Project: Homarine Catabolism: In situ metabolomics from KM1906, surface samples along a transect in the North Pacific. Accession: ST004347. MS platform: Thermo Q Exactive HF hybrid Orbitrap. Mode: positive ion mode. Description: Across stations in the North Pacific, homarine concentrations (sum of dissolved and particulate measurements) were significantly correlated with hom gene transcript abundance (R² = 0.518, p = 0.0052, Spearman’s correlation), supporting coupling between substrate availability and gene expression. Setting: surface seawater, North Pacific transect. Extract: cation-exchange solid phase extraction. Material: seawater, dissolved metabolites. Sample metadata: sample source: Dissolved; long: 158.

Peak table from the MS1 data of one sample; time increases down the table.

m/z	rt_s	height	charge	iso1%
548.165	751	2.3e4	-	-
176.078	751	1.8e4	-	-
193.134	752	1.6e4	-	-
190.057	753	4.5e4	-	-
527.188	753	2.0e4	-	-
90.055	753	1.7e4	-	-
593.133	754	3.5e4	-	-
398.124	754	3.2e4	-	-
361.028	754	1.7e4	-	-
86.097	754	3.0e4	-	-
106.066	754	2.6e4	-	-
202.180	754	2.1e4	-	-
545.110	754	1.9e4	-	-
232.968	754	1.7e4	-	-
246.099	754	1.5e4	-	-
96.056	755	5.5e4	-	-
85.051	755	4.9e4	-	-
120.056	755	3.8e4	-	-
69.045	755	3.5e4	-	-
418.159	755	2.0e4	-	-
73.040	755	1.9e4	-	-
140.143	755	1.9e4	-	-
66.035	755	1.8e4	-	-
172.024	756	3.5e4	-	-
77.039	756	3.1e4	-	-
258.021	756	2.8e4	-	-
215.988	756	2.3e4	-	-
92.071	756	2.0e4	-	-
278.969	756	1.9e4	-	-
70.041	756	1.7e4	-	-
136.062	756	1.7e4	-	-
60.058	757	7.1e4	-	-
123.056	757	3.2e4	-	-
129.077	757	2.1e4	-	-
99.067	757	1.9e4	-	-
166.086	757	1.9e4	-	-
293.031	757	1.8e4	-	-
112.095	757	1.6e4	-	-
329.280	757	1.5e4	-	-
238.976	758	7.7e4	-	-
144.081	758	2.1e4	-	-
169.086	758	2.0e4	-	-
236.039	758	1.9e4	-	-
170.154	758	1.6e4	-	-
175.054	758	1.5e4	-	-
99.056	759	7.4e4	-	-
141.113	759	4.7e4	-	-
107.061	759	2.4e4	-	-
97.051	759	2.0e4	-	-
121.101	759	1.9e4	-	-
84.045	759	1.8e4	-	-
353.936	759	1.8e4	-	-
102.067	759	1.6e4	-	-
170.118	759	1.6e4	-	-
72.045	759	1.5e4	-	-
397.020	759	1.5e4	-	-
82.066	759	1.5e4	-	-
294.972	760	3.7e4	-	-
127.112	760	2.0e4	-	-
420.332	760	1.9e4	-	-
368.098	760	1.9e4	-	-
105.070	760	1.5e4	-	-
136.076	760	1.5e4	-	-
147.080	760	1.5e4	-	-
77.039	761	3.9e4	-	-
280.900	761	3.1e4	-	-
115.087	761	1.8e4	-	-
129.091	761	1.6e4	-	-
150.091	762	1.6e4	-	-
212.055	762	1.6e4	-	-
438.829	763	2.6e4	-	-
358.201	763	1.9e4	-	-
166.064	763	1.7e4	-	-
96.958	764	4.7e4	-	-
416.847	764	3.3e4	-	-
198.149	764	1.9e4	-	-
278.995	764	1.8e4	-	-
360.852	764	1.7e4	-	-
261.143	764	1.6e4	-	-
116.082	764	1.6e4	-	-
248.185	764	1.5e4	-	-
300.885	765	7.7e4	-	-
378.862	765	4.8e4	-	-
323.910	765	2.0e4	-	-
142.996	765	1.9e4	-	-
252.144	765	1.6e4	-	-
212.212	765	1.6e4	-	-
158.096	765	1.5e4	-	-
268.250	766	3.2e4	-	-
162.984	766	2.3e4	-	-
316.955	766	2.1e4	-	-
452.881	766	2.0e4	-	-
140.107	766	1.8e4	-	-
212.033	766	1.6e4	-	-
133.101	766	1.5e4	-	-
209.154	767	1.6e4	-	-
202.922	768	7.4e4	-	-
140.959	768	7.0e4	-	-
108.045	768	1.5e4	-	-
279.159	768	6.3e4	-	-
358.877	768	1.9e4	-	-
252.046	768	1.8e4	-	-
178.123	768	1.6e4	-	-
186.953	768	1.5e4	-	-
275.928	769	4.1e4	-	-
195.088	769	2.0e4	-	-
574.853	770	2.0e4	-	-
120.972	770	2.0e4	-	-
115.050	770	1.7e4	-	-
229.199	770	1.6e4	-	-
301.884	770	1.5e4	-	-
375.887	771	2.0e4	-	-
112.095	771	1.7e4	-	-
111.044	771	1.6e4	-	-
234.918	772	7.7e4	-	-
315.921	772	3.1e4	-	-
299.943	772	2.1e4	-	-
202.933	772	2.1e4	-	-
100.040	773	1.9e4	-	-
552.871	774	4.3e4	-	-
482.836	774	2.5e4	-	-
140.037	774	1.9e4	-	-
96.053	774	1.5e4	-	-
554.869	774	1.5e4	-	-
338.870	775	4.1e4	-	-
335.978	775	3.8e4	-	-
322.867	775	2.1e4	-	-
240.918	776	6.3e4	-	-
353.906	776	2.4e4	-	-
156.991	776	1.9e4	-	-
124.041	776	1.5e4	-	-
130.061	776	1.5e4	-	-
279.903	777	3.6e4	-	-
77.039	777	3.3e4	-	-
188.128	777	2.0e4	-	-
620.781	777	1.6e4	-	-
600.849	778	1.9e4	-	-
398.913	779	2.9e4	-	-
272.143	779	2.5e4	-	-
274.960	779	1.5e4	-	-
323.910	780	1.8e4	-	-
381.880	780	1.6e4	-	-
186.149	780	1.5e4	-	-
360.180	781	1.7e4	-	-
121.101	781	1.7e4	-	-
101.079	781	1.6e4	-	-
158.118	781	1.6e4	-	-
334.944	781	1.5e4	-	-
560.814	781	1.5e4	-	-
77.039	782	2.8e4	-	-
129.957	782	1.7e4	-	-
73.065	782	1.7e4	-	-
185.154	782	1.5e4	-	-
314.886	783	1.8e4	-	-
152.128	783	1.6e4	-	-
475.893	784	3.0e4	-	-
122.007	784	2.8e4	-	-
556.842	785	3.4e4	-	-
186.944	785	2.3e4	-	-
477.869	785	1.9e4	-	-
318.896	785	1.9e4	-	-
334.090	785	1.6e4	-	-
111.117	785	1.5e4	-	-
402.884	786	4.6e4	-	-
181.011	786	2.9e4	-	-
274.910	786	2.6e4	-	-
140.021	786	2.3e4	-	-
235.081	786	1.6e4	-	-
227.201	786	1.5e4	-	-
399.891	787	7.3e4	-	-
469.938	787	5.6e4	-	-
274.894	787	2.5e4	-	-
578.868	787	2.2e4	-	-
423.903	787	1.5e4	-	-
518.901	787	1.5e4	-	-
102.128	788	7.2e4	-	-
162.929	788	7.2e4	-	-
300.977	788	1.9e4	-	-
212.165	788	1.5e4	-	-
397.916	789	4.2e4	-	-
78.956	789	3.2e4	-	-
506.852	789	1.7e4	-	-
191.988	790	2.3e4	-	-
93.070	790	1.6e4	-	-
354.051	790	1.5e4	-	-
268.893	791	2.5e4	-	-
416.861	791	1.7e4	-	-
333.056	791	1.6e4	-	-
340.348	792	1.7e4	-	-
382.877	793	7.6e4	1	26
457.880	793	2.5e4	-	-
230.175	793	1.7e4	-	-
401.887	794	7.1e4	-	-
198.965	794	2.5e4	-	-
274.931	794	1.6e4	-	-
471.936	794	1.5e4	-	-
203.956	795	4.4e4	-	-
129.091	795	1.5e4	-	-
422.869	797	4.3e4	-	-
480.861	797	2.4e4	-	-
547.916	797	2.0e4	-	-
210.196	797	1.5e4	-	-
582.839	798	2.3e4	-	-
404.859	798	1.7e4	-	-
468.942	798	1.5e4	-	-
222.964	799	3.7e4	-	-
479.864	799	3.2e4	-	-
502.881	799	2.0e4	-	-
344.892	799	1.9e4	-	-
369.135	799	1.5e4	-	-
106.972	800	2.2e4	-	-
187.083	800	2.2e4	-	-
140.126	800	1.7e4	-	-
144.081	800	1.6e4	-	-
473.897	801	2.8e4	-	-
93.045	801	2.2e4	-	-
136.062	801	1.6e4	-	-
124.041	802	1.7e4	-	-
218.009	803	2.1e4	-	-
412.890	803	1.5e4	-	-
200.982	804	5.7e4	-	-
244.947	804	1.9e4	-	-
60.058	806	5.2e4	-	-
170.154	806	1.7e4	-	-
181.011	807	1.8e4	-	-
136.950	809	2.5e4	-	-
383.877	810	1.8e4	-	-
600.849	810	1.7e4	-	-
133.134	810	1.4e4	-	-
476.891	811	2.3e4	-	-
183.161	811	1.5e4	-	-
440.906	812	2.4e4	-	-
460.854	812	1.9e4	-	-
329.280	813	1.5e4	-	-
656.845	813	1.5e4	-	-
381.880	813	2.1e4	-	-
76.076	813	1.6e4	-	-
518.902	814	1.8e4	-	-
227.262	814	1.6e4	-	-
124.040	814	1.5e4	-	-
220.925	815	3.9e4	-	-
321.914	817	2.3e4	-	-
502.881	817	2.0e4	-	-
144.081	817	1.8e4	-	-
435.951	817	1.8e4	-	-
298.902	817	1.7e4	-	-
73.040	817	1.7e4	-	-
89.060	817	1.6e4	-	-
70.041	818	1.8e4	-	-
106.066	818	1.5e4	-	-
357.098	819	2.0e4	-	-
140.107	819	1.9e4	-	-
178.123	819	1.8e4	-	-
140.126	819	1.5e4	-	-
314.147	820	1.6e4	-	-
73.065	821	1.8e4	-	-
227.259	822	1.7e4	-	-
84.081	822	1.5e4	-	-
185.154	823	1.7e4	-	-
451.928	823	1.5e4	-	-
60.058	825	5.1e4	-	-
141.074	825	1.5e4	-	-
77.039	826	3.4e4	-	-
504.862	826	2.1e4	-	-
186.149	826	1.5e4	-	-
153.127	826	1.5e4	-	-
179.064	827	1.5e4	-	-
308.939	828	3.1e4	-	-
262.939	828	2.1e4	-	-
111.044	828	1.6e4	-	-
138.091	828	1.5e4	-	-
470.940	829	5.1e4	-	-
524.904	829	3.8e4	-	-
364.027	829	3.0e4	-	-
186.185	829	2.2e4	-	-
180.102	829	1.5e4	-	-
268.947	829	6.8e4	-	-
286.957	829	3.7e4	-	-
542.915	830	3.2e4	-	-
309.973	830	2.6e4	-	-
321.967	831	2.3e4	-	-
387.939	831	1.8e4	-	-
642.874	831	1.8e4	-	-
465.985	831	1.7e4	-	-
602.881	832	2.4e4	-	-
364.935	832	2.0e4	-	-
396.395	832	1.5e4	-	-
270.041	833	3.3e4	-	-
420.930	833	1.9e4	-	-
166.050	833	1.8e4	-	-
135.067	833	1.5e4	-	-
77.039	835	3.2e4	-	-
390.964	835	3.2e4	-	-
117.103	835	2.1e4	-	-
468.942	835	1.7e4	-	-
318.939	836	4.7e4	-	-
456.883	836	2.8e4	-	-
217.094	836	1.8e4	-	-
149.117	836	1.5e4	-	-
395.920	837	4.1e4	-	-
304.899	837	3.8e4	-	-
124.041	837	1.6e4	-	-
261.143	837	1.5e4	-	-
500.890	840	2.0e4	-	-
502.881	840	1.8e4	-	-
600.850	840	1.5e4	-	-
383.877	841	1.9e4	-	-
596.879	841	1.9e4	-	-
356.279	841	1.6e4	-	-
244.933	842	2.3e4	-	-
208.934	842	1.9e4	-	-
230.916	842	1.8e4	-	-
362.929	842	1.7e4	-	-
522.872	842	1.7e4	-	-
313.984	843	2.8e4	-	-
142.948	844	4.2e4	-	-
164.930	844	2.8e4	-	-
196.941	844	1.6e4	-	-
134.967	846	5.5e4	-	-
156.948	847	4.6e4	-	-
178.123	847	2.0e4	-	-
420.878	848	5.0e4	-	-
338.885	848	2.1e4	-	-
276.898	848	1.6e4	-	-
498.855	849	5.0e4	1	29
300.928	849	3.2e4	-	-
180.894	849	3.1e4	-	-
576.832	849	2.5e4	-	-
174.113	849	1.7e4	-	-
520.837	849	1.7e4	-	-
152.128	849	1.6e4	-	-
147.080	849	1.6e4	-	-
184.949	850	3.1e4	-	-
239.923	850	2.9e4	-	-
342.900	850	2.8e4	-	-
295.973	850	2.0e4	-	-
618.804	850	1.9e4	-	-
93.070	850	1.7e4	-	-
166.916	850	1.6e4	-	-
204.913	851	4.2e4	-	-
214.984	851	1.5e4	-	-
378.905	852	5.5e4	-	-
240.956	852	4.5e4	-	-
373.950	852	3.4e4	-	-
520.355	852	2.9e4	-	-
404.819	852	2.7e4	-	-
244.024	852	2.6e4	-	-
224.979	852	2.1e4	-	-
354.026	852	1.8e4	-	-
354.051	852	1.7e4	-	-
182.027	852	1.6e4	-	-
442.860	852	1.6e4	-	-
284.870	853	5.3e4	-	-
340.865	853	4.5e4	-	-
297.897	853	2.2e4	-	-
202.997	853	1.7e4	-	-
97.084	853	1.7e4	-	-
261.943	853	1.6e4	-	-
230.175	853	1.6e4	-	-
493.900	853	1.5e4	-	-
377.882	854	4.0e4	-	-
278.862	854	3.5e4	-	-
264.884	854	3.2e4	-	-
319.879	854	2.0e4	-	-
402.867	854	1.9e4	-	-
176.962	854	1.8e4	-	-
455.859	854	1.7e4	-	-
166.015	855	4.6e4	-	-
492.876	855	2.8e4	-	-
405.913	855	2.4e4	-	-
497.831	855	2.1e4	-	-
417.846	855	2.1e4	-	-
612.825	855	1.7e4	-	-
77.039	856	2.9e4	-	-
141.074	856	1.7e4	-	-
179.010	857	4.9e4	-	-
292.942	857	3.2e4	-	-
722.864	857	2.3e4	-	-
215.961	857	1.6e4	-	-
223.977	858	5.7e4	-	-
717.908	858	4.2e4	-	-
208.127	858	2.0e4	-	-
604.911	858	1.8e4	-	-
680.891	858	1.5e4	-	-
445.949	859	3.1e4	-	-
481.904	859	2.9e4	-	-
716.847	859	2.0e4	-	-
832.902	859	2.0e4	-	-
251.991	859	5.7e4	-	-
366.910	859	2.3e4	-	-
195.088	859	1.9e4	-	-
480.006	859	1.8e4	-	-
141.047	859	1.6e4	-	-
714.950	860	2.3e4	-	-
711.891	860	1.7e4	-	-
241.003	860	1.7e4	-	-
369.967	860	1.6e4	-	-
827.947	861	3.3e4	-	-
254.973	861	2.0e4	-	-
161.059	861	1.9e4	-	-
